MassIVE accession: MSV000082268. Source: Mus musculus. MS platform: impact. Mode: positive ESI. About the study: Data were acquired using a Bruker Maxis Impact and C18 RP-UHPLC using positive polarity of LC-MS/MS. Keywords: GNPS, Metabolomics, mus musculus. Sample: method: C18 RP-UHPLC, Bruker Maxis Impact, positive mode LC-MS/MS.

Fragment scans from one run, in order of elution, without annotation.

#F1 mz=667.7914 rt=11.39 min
mz <- c(666.773, 667.108, 667.454, 667.789, 668.124)
intensity <- c(20, 26, 100, 94, 65)

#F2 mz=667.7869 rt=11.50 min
mz <- c(389.241, 496.272, 552.330, 667.788)
intensity <- c(3, 3, 2, 100)

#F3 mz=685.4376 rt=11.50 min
mz <- c(682.461, 685.435)
intensity <- c(5, 100)

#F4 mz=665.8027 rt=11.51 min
mz <- c(380.248, 439.201, 495.263, 525.362, 551.335, 607.396, 651.424, 663.461)
intensity <- c(44, 49, 100, 40, 93, 46, 41, 48)

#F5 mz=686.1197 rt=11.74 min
mz <- c(671.130, 686.111)
intensity <- c(16, 100)

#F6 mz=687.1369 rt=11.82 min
mz <- c(686.119, 686.451, 686.803, 687.039, 687.138, 687.472)
intensity <- c(7, 15, 78, 3, 100, 60)
